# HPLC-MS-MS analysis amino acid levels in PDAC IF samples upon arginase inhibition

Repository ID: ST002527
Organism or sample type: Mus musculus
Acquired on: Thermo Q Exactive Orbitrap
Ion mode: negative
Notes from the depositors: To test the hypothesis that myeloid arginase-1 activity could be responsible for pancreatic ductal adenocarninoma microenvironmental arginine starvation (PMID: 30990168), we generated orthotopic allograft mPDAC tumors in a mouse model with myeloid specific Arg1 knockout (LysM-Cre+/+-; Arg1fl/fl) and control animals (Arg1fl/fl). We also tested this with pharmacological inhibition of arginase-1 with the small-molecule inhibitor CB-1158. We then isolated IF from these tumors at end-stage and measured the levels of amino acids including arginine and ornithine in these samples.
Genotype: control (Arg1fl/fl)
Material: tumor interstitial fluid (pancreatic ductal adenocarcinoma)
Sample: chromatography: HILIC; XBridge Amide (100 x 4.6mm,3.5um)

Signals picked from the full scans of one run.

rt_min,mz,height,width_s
4.29,316.7393,4.5e5,9
4.29,217.8360,2.0e5,13
4.29,208.9347,2.0e5,10
4.29,265.1809,2.0e5,19
4.29,313.7363,1.7e5,9
4.29,227.1654,1.5e5,12
4.29,225.0077,1.2e5,9
4.29,246.8047,1.1e5,10
4.29,169.8341,9.3e4,15
4.29,185.0279,7.8e4,12
4.29,269.1392,6.9e4,15
4.29,156.9978,6.0e4,15
4.29,229.1807,5.0e4,9
4.29,149.9448,5.0e4,22
4.29,248.8023,4.8e4,7
4.29,195.0663,4.3e4,14
4.29,133.9919,4.0e4,11
4.29,355.1403,3.7e4,9
4.29,304.7704,3.5e4,7
4.29,250.9819,3.4e4,9
4.29,160.9355,3.4e4,18
4.29,117.9287,3.3e4,18
4.29,218.9969,3.3e4,10
4.29,306.7686,3.0e4,7
4.29,96.9696,3.0e4,26
4.29,271.1187,2.9e4,7
4.29,139.0513,2.9e4,187
4.29,235.8407,2.6e4,9
4.29,251.1650,2.2e4,7
4.31,224.8036,5.8e5,10
4.31,226.8013,4.0e5,10
4.31,116.9345,3.8e5,52
4.31,157.0871,2.6e5,10
4.31,315.7343,2.1e5,9
4.31,429.3017,9.2e4,9
4.31,413.1821,8.7e4,7
4.31,210.9316,8.4e4,10
4.31,317.7321,8.2e4,7
4.31,315.1966,7.4e4,13
4.31,278.9947,5.9e4,7
4.31,161.0973,5.9e4,7
4.31,489.3224,5.0e4,6
4.31,255.0880,4.1e4,6
4.31,141.9970,3.7e4,6
4.31,181.9919,3.4e4,11
4.33,223.7983,4.5e5,7
4.33,221.8006,3.1e5,7
4.33,236.0784,2.6e5,9
4.33,225.7960,2.4e5,10
4.33,136.8917,2.2e5,7
4.33,214.8329,1.5e5,16
4.33,212.8349,1.4e5,16
4.33,147.1180,1.1e5,9
4.33,147.9467,9.8e4,28
4.33,135.8948,8.9e4,6
4.33,188.1116,7.6e4,9
4.33,228.7987,7.5e4,10
4.33,216.8304,6.2e4,14
4.33,334.9138,5.5e4,7
4.33,227.7938,5.2e4,9
4.33,422.3283,4.8e4,6
4.33,273.1263,4.0e4,6
4.33,336.9108,4.0e4,22
4.33,125.0245,2.9e4,39
4.36,248.0800,3.9e5,7
4.36,155.1079,2.6e5,11
4.36,483.1769,2.5e5,7
4.36,313.2386,2.3e5,10
4.36,167.0203,1.4e5,9
4.36,467.2028,1.1e5,7
4.36,315.2545,9.9e4,10
4.36,481.1876,7.9e4,7
4.36,158.8711,6.6e4,18
4.36,459.1321,6.4e4,6
4.36,497.1672,6.2e4,7
4.36,160.8686,5.9e4,18
4.36,349.2152,5.8e4,9
4.36,429.2267,5.6e4,6
4.36,227.0413,5.0e4,7
4.36,463.3438,4.2e4,7
4.36,225.0168,4.0e4,14
4.36,191.1079,3.0e4,20
4.38,167.1078,2.7e5,8
4.38,311.2229,1.4e5,19
4.38,249.1263,1.2e5,7
4.38,199.0072,8.4e4,10
4.38,244.1378,7.3e4,9
4.38,241.0722,6.9e4,7
4.38,251.1417,5.8e4,7
4.38,311.1268,5.3e4,7
4.38,295.1530,4.6e4,6
4.38,309.2073,4.4e4,8
4.38,391.2854,3.6e4,20
4.38,179.0715,3.6e4,9
4.38,301.0515,3.3e4,25
4.38,153.0558,3.1e4,16
4.38,152.0435,3.0e4,20
4.38,197.1184,2.6e4,13
4.40,185.1185,5.6e5,7
4.40,436.2838,4.3e5,7
